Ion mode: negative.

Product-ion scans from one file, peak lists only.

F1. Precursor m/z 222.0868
strong (>30%): 58.0268 119.0487 180.0645
medium (5-30%): 41.9956 72.0038 93.0304 106.0410 107.0475 136.0736 163.0387

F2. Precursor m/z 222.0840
strong (>30%): 41.9947 59.0089 59.0153 61.9845 77.0341 78.0397 78.9534 79.9538 80.9619 122.0277 156.0936 160.0341 177.0499 179.9836 190.0454

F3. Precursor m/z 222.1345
strong (>30%): 59.0110

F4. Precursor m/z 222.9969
strong (>30%): 59.0121 61.9856 74.9901 149.0100
medium (5-30%): 41.9965 70.0269 78.9122 78.9533 94.0317 108.0558 137.0721 145.0209 206.9924
weak (<5%): 41.0122 59.9665 93.0290 96.9671 138.0132 150.9861 178.0088 182.9261

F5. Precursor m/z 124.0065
strong (>30%): 61.9856 79.9538

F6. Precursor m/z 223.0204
strong (>30%): 59.0110

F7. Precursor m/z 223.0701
strong (>30%): 59.0088 74.9877 149.0118
medium (5-30%): 41.9947 59.9643 114.0146 145.0243 177.0686 206.9905

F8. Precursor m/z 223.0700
strong (>30%): 59.0110
medium (5-30%): 60.0143 74.9877 149.0082

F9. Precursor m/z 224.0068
strong (>30%): 61.9855
medium (5-30%): 45.9904 59.0098 70.9433 72.9400
weak (<5%): 62.9836 74.9864 103.0514 147.0435 161.0383

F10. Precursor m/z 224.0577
strong (>30%): 61.9856 74.9877 96.9546 137.0096 138.0132
medium (5-30%): 59.0089 75.9860 75.9934 78.9558 79.9538 80.9618 107.0083 116.9030 118.8972 126.9016 150.0033 150.9981 182.0012 207.9928 224.0580

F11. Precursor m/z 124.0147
strong (>30%): 61.9855
medium (5-30%): 45.9904

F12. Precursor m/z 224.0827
strong (>30%): 58.0257 59.0088 78.9546 96.9629 180.0551 180.0683 207.9828 208.0030

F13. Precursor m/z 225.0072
strong (>30%): 59.0121
medium (5-30%): 149.0083

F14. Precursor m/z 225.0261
strong (>30%): 59.0111 193.0243
medium (5-30%): 45.9896 74.9866 76.9837 149.0086 208.9717 225.0234
weak (<5%): 129.0907 152.0294

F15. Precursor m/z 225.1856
strong (>30%): 59.0108
medium (5-30%): 74.9887 149.0061 208.9767

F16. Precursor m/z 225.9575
strong (>30%): 59.0110 78.9546 94.0263
medium (5-30%): 60.0154 96.9671 138.0166 138.0248 138.9230 150.0085

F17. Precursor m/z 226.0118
strong (>30%): 59.0101 61.9836 147.0322 159.0316
medium (5-30%): 60.0145 65.9942 74.9904 117.0203 131.0365 142.0279 150.0038 150.0107 166.0374 190.0344
weak (<5%): 66.0045 85.9994 87.0146 92.0266 119.0307 120.0124 148.0069 149.0071

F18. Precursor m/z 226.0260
strong (>30%): 41.9955 59.0109 74.9888 152.0081 209.9964 226.0297
medium (5-30%): 60.0153 60.9646 75.9846 76.9834 109.0305 149.0046 150.0081 151.0116 153.0182 209.9740
weak (<5%): 42.9970 45.9894 59.9642 61.9600 129.0870 135.0164

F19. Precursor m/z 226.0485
strong (>30%): 59.0121 128.0675
medium (5-30%): 60.0132 78.9558 105.0162 130.0822 150.0067
weak (<5%): 61.9867 74.9877 82.0613 129.0681 159.0275 166.0404

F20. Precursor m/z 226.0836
strong (>30%): 59.0099 150.0049
medium (5-30%): 130.0454

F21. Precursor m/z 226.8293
strong (>30%): 59.0121 99.9237
medium (5-30%): 68.9941 79.0518 89.0189 126.9047 150.9981 151.0153 153.0237 166.9746 178.9966 197.9889 226.8323

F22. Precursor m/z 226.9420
strong (>30%): 78.9571
medium (5-30%): 59.0110

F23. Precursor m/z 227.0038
strong (>30%): 59.0110
medium (5-30%): 68.9929 127.1118 151.0049
weak (<5%): 60.0121

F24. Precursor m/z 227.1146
strong (>30%): 59.0110 78.9558
medium (5-30%): 60.9899 68.9976 88.9871 112.0501 151.0015 183.1329

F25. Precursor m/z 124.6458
strong (>30%): 41.9965

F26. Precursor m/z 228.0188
strong (>30%): 88.0382
medium (5-30%): 90.0465 130.0488

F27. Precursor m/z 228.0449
strong (>30%): 59.0109 61.9844
medium (5-30%): 41.9956 121.0330 150.0031 150.0151 171.1335 177.9974

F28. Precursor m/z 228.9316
strong (>30%): 82.9711 122.9622 188.9364
medium (5-30%): 56.9936 56.9979 59.0098 59.9816 60.9898 61.9855
weak (<5%): 41.9983 60.9942 61.0194 72.9867 96.9835 123.0447 129.0663

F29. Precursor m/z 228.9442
strong (>30%): 41.9965 59.0100 100.9333 116.9229
medium (5-30%): 40.9997 43.9992 44.9931 45.9886 61.9845 68.9918 73.0337 73.0409 85.0235 85.0416 94.0250 99.9252 114.0327 122.0231 138.9429

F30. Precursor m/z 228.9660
strong (>30%): 61.9834 92.9276
medium (5-30%): 59.0068 85.0261 92.9209 148.0424

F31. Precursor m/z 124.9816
strong (>30%): 40.9979 43.0156 61.9857

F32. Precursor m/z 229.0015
strong (>30%): 78.9558 96.9643
medium (5-30%): 59.0099 71.0095

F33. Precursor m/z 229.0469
strong (>30%): 41.9937 59.0131 78.9545 113.0324
medium (5-30%): 71.0095 76.9638 96.9628 114.9964

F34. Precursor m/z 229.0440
strong (>30%): 61.9856
medium (5-30%): 59.0110
weak (<5%): 40.0156 74.0190

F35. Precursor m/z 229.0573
strong (>30%): 41.9974 59.0098 61.9855
medium (5-30%): 58.0246 72.9880 73.0371 103.0542 111.0143 112.9816 122.0213 129.0249 140.0412 143.0423 147.0383 150.9824

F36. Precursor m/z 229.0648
strong (>30%): 41.9956 46.9930 59.0111 61.9845
medium (5-30%): 44.9940 57.0308 73.0289 80.9127 86.0030 89.0190 93.0331 94.0223 109.0220 122.0231 122.0556 122.9610 148.0423 150.9862 151.0620 185.0328 185.0576

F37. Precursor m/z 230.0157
strong (>30%): 46.9930
medium (5-30%): 134.0242

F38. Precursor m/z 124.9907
strong (>30%): 40.9979 43.0156 61.9857

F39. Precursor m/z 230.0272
strong (>30%): 69.0070 96.0136 159.0242 162.0408 186.0325

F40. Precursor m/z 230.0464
strong (>30%): 46.9930 59.0089 61.9834
medium (5-30%): 132.0209
weak (<5%): 45.9876 57.0277 58.0290 60.0100 65.9952 72.9869 88.0000 89.0084 94.0222 100.0360 109.0323 125.9992 130.0855 134.0453 140.9894 142.0242 144.0764 148.0372

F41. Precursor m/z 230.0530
strong (>30%): 78.9547
medium (5-30%): 78.7130

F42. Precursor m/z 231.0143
strong (>30%): 71.0118 114.9994
weak (<5%): 171.1353

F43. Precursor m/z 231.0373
strong (>30%): 59.0099 78.9570 171.1373

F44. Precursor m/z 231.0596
strong (>30%): 59.0099 74.0212 104.0307 125.0543 171.1390
medium (5-30%): 43.0136 61.9844 71.0095 72.0048 73.0239 85.0259 95.0492 97.0609 144.0121 154.9473 168.0312 169.0457 171.1004

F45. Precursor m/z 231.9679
strong (>30%): 78.9558
medium (5-30%): 135.9786 138.9229 156.9343

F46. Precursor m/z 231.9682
strong (>30%): 59.0098 78.9531 138.9226 172.1111 188.0387

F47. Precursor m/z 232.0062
strong (>30%): 61.9867 160.0482 161.0348 188.0430
medium (5-30%): 71.0119 91.0290

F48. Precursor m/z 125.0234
strong (>30%): 61.9868
medium (5-30%): 45.9915
weak (<5%): 61.7925

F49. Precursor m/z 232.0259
strong (>30%): 47.9636 59.0111 60.9703 62.9871 150.0172 172.1393

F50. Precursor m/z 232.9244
strong (>30%): 89.0215
medium (5-30%): 43.0154 59.0109 154.9456 196.8986 214.9127
weak (<5%): 136.9356

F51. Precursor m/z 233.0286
strong (>30%): 59.0110 105.0147 136.9340 154.9421
medium (5-30%): 44.9949 85.0065 119.0118 161.0311 172.9535 205.1494

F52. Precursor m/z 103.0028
strong (>30%): 41.0015 59.0100

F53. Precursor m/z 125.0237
strong (>30%): 59.0110

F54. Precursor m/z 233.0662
strong (>30%): 89.0215
medium (5-30%): 43.0164 59.0110 61.9855 154.9457 196.9006 214.9106

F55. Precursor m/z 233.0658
strong (>30%): 89.0216
medium (5-30%): 43.0155 61.9845 154.9441 196.9028 214.9129
weak (<5%): 59.0110

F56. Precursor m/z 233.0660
strong (>30%): 89.0216
medium (5-30%): 43.0155 61.9845 154.9441 196.9028 214.9129
weak (<5%): 59.0110

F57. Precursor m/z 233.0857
strong (>30%): 196.9010 214.9173
medium (5-30%): 59.0111 76.9640 136.9360 144.0395 154.9460 217.1216

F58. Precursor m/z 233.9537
strong (>30%): 78.9569 137.9290 137.9405 154.9420 155.9408 197.8879 215.9091

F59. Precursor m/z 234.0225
strong (>30%): 175.0058
medium (5-30%): 61.9866 155.9409 190.0393 197.8999 215.9113

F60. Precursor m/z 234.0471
strong (>30%): 59.0131 86.0185 137.9341 155.9445 155.9515
medium (5-30%): 152.0359 206.1595 215.9073

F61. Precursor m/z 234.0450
strong (>30%): 59.0067 89.0216 155.9410 215.9073 219.1166

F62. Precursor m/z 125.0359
strong (>30%): 41.9965

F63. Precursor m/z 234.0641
strong (>30%): 184.0014 197.9018 215.9112
medium (5-30%): 59.0099 61.9866 67.0145 73.0287 79.9537 80.9630 154.9438 155.9461 176.9899 191.0095
weak (<5%): 41.9928 70.0233 77.9628 110.0217 123.9990 130.0517 136.9290 137.9323 163.0079
